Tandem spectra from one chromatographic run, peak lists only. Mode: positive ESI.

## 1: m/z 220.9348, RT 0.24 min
177.0611 999
90.9767 943
159.0506 381
160.0545 274
87.9771 252
178.0651 210
203.0398 170
62.9821 121
80.9481 98
82.9449 80
104.9924 74
203.0533 31
86.9931 23

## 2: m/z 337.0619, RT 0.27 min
337.0618 999
204.0245 281
132.0032 172
279.0561 171
203.0766 143
175.0455 98
217.0563 74
247.0665 72
138.0526 68
233.0512 62
146.0188 59
221.0873 56
178.0087 53
164.0295 41
62.9821 36
160.0347 36
261.0457 32
80.9479 31
162.0502 22
235.0663 21
72.0811 20
189.0609 18
182.0431 16
221.0525 16
134.0188 15
293.0732 12
82.9451 12
205.0285 11
174.0135 10
203.0408 9
96.9218 9
265.0645 9
77.9691 9
104.9924 8
190.0087 8
280.0589 7

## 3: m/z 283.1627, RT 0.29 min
166.0839 999
140.0682 531
283.1626 108
150.0775 85
164.9305 49
96.9218 41
80.9480 29
167.0880 29
74.0967 26
98.9187 25

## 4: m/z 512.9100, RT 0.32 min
396.9917 999
80.9480 443
454.9480 304
331.0450 106
381.0219 95
96.9217 87
162.0506 83
153.1428 60
261.0778 58
201.0246 56
79.0866 49

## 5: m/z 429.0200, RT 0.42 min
331.0448 999
287.0548 573
243.0656 285
225.0551 208
305.0652 200
269.0446 168
56.9652 86
332.0493 62
261.0759 60
199.0759 59
349.0558 59
288.0577 27
91.9108 25

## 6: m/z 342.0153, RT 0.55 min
342.0156 999
178.0864 294
150.0920 105
307.9592 68
99.0912 67
80.9632 50

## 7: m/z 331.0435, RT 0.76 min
287.0549 999
243.0651 735
225.0548 640
331.0460 515
56.9653 395
269.0444 320
305.0658 304
199.0755 219
261.0763 141
164.0231 113
125.1074 90
201.0547 85
142.0173 78
219.0655 77
156.0331 76
231.0648 76
130.0174 71
72.9600 47
217.0853 44
144.0334 42
181.0648 42
160.0279 41
128.0022 41
197.0597 36
116.0018 34
251.0350 31
162.0432 28
146.0124 28
288.0583 27
190.0392 27
200.0211 27
183.0437 27
172.0282 27
157.1228 22
215.0705 22
159.0432 21

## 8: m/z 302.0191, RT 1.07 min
112.0994 999
70.0653 203
72.9373 139
90.9476 112
71.9294 54
302.0196 51
99.0918 47
132.9460 47
116.9506 46
243.0044 41
150.9919 38
217.0270 37
157.0068 36
257.0880 36
130.9662 35
146.9609 32
253.1701 32
159.9690 31
111.0919 31
174.0089 31
94.9942 30
207.8807 28
63.8927 28
278.8407 28
55.9348 27
58.0651 23
51.9429 21

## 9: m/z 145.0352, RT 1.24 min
122.0191 999
84.9597 327
118.0651 283
97.0077 103
102.9701 97
120.9808 28

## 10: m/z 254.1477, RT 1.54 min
194.1151 999
236.0240 141
88.9675 59

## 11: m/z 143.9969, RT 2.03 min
84.9598 999
120.0235 356
122.0192 308
102.9702 239
120.9809 135
97.0075 118
56.9652 28

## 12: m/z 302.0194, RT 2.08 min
112.0996 999
70.0655 270
72.9373 106
90.9477 93
99.9478 62
132.9466 49
114.9160 49
52.0254 43
83.0222 43

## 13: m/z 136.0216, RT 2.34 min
136.0214 999
91.0543 45
76.9332 35
94.0652 34
107.0490 33
107.0852 29
117.9596 25
56.0736 19

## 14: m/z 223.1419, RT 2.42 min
223.1417 999
192.1019 129
159.9652 60
221.2620 60
176.9807 58
98.9766 52

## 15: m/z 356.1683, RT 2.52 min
356.1697 999
298.1291 27
50.0013 24

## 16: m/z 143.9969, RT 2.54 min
84.9598 999
122.0192 380
120.0235 371
102.9702 237
97.0076 147
120.9807 111
78.9971 31
56.9653 31
102.0130 28

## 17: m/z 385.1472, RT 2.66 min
385.1469 999
220.1329 138
102.0913 49
221.1363 34
296.7805 30

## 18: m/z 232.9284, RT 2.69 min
106.0733 999
105.0698 757
176.9382 306
232.9275 151
139.0721 115
84.9597 102
222.9431 90
91.9128 72
88.9570 71

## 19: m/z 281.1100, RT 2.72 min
180.0209 999
60.0812 969
222.0316 899
82.9449 68
161.0229 46
132.8745 41
136.1062 40
71.0397 39
57.0503 33

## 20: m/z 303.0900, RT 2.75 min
244.0139 999
216.0191 979
303.0867 681
112.0998 167
112.9373 77
70.0653 70
54.0735 58

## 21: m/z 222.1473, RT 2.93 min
222.1472 999
190.1228 102
178.1224 64
152.9845 62
91.9107 61
139.0965 52
119.0487 46
93.9489 43

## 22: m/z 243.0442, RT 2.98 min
197.0120 999
215.0227 398
179.0015 119
220.0278 41
198.0158 33
56.9652 31
192.9129 23

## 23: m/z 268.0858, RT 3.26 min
245.0697 999
227.0586 562
263.0807 541
67.0713 59
133.8394 59
62.9338 53

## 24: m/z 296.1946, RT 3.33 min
236.1619 999
232.9276 487
250.9398 394
176.9383 69
84.9597 61
204.9337 57
86.1235 56

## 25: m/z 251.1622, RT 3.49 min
251.1613 999
229.0752 56
171.9294 39
80.9481 35
216.8790 34

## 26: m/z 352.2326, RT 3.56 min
292.1992 999
352.2326 940
249.1936 416
80.9478 22
80.9598 21

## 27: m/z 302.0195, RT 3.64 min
112.0994 999
255.1123 334
90.9476 141
70.0654 126
241.0967 125
71.9298 93
283.1049 87
115.9792 77
223.9888 74
72.9374 64
81.9437 62

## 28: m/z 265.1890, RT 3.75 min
265.1883 999
243.0905 273
261.1022 63
115.0715 36

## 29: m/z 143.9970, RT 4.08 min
84.9598 999
122.0193 650
120.0236 353
102.9702 228
97.0075 167
120.9809 108
88.0233 84
79.0180 83
60.9581 48
56.9653 41
121.9663 26

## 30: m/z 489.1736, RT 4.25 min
443.1415 999
425.1295 436
190.9536 284
172.9428 279
345.1735 113
327.1630 81
486.7492 73
204.8416 70
81.0259 58
136.9218 57
56.9656 48

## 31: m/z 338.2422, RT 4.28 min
278.2091 999
298.1111 403
316.1208 349
320.2233 120

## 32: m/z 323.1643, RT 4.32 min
300.1478 999
318.1588 251
282.1368 245
301.1514 97
243.1136 23
296.2816 22
143.8522 20

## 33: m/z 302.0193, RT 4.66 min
112.0995 999
70.0654 218
302.0194 112
72.9375 89
116.9510 79
90.9478 66
114.9350 60
80.0925 57
54.0710 55
185.0049 55
84.9597 55
55.9349 44

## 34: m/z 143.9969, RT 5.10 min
84.9598 999
121.9661 919
122.0192 668
79.0180 418
88.0231 339
102.9704 254
120.0237 249
62.9295 156
120.9806 120
97.0077 120
56.9652 80
103.9555 76
120.9649 71
70.0129 31
60.9580 31
119.9679 26

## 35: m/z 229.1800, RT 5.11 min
148.0874 999

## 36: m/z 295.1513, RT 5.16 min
295.1509 999
277.2166 122
81.0698 71
67.0547 68
90.9763 64
180.1643 63
179.1423 63
107.0853 61
109.1010 60
57.0706 60
93.0698 59
95.9007 55

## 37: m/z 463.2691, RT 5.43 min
463.2662 999
293.2395 54
69.9431 53
59.9378 47
55.9909 40

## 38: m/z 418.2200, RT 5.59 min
119.0856 999
120.0889 738
121.0921 193
140.0379 65

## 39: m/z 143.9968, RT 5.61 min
84.9598 999
79.0180 636
121.9661 621
122.0191 573
88.0233 343
120.0237 214
102.9702 195
62.9294 113
120.9808 95
56.9653 86
120.9648 83
60.9581 80
97.0075 79
103.0544 45
103.9556 44
134.0125 41
70.0129 33
78.9972 26
97.0283 23

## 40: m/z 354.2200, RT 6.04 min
318.2401 999
354.2167 104
319.2432 103

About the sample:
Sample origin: Homo sapiens
Mass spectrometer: Q Exactive
Method: C18 positive mode Q Exactive
Clinical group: sleep deprivation
Material: blood plasma
Time: Visit1
Extract: methanol-water (4:1)
Sampling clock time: 23:15
Title: ONR Primary - Human-Plasma
Keywords: GNPS, metabolomics, sleep, humans
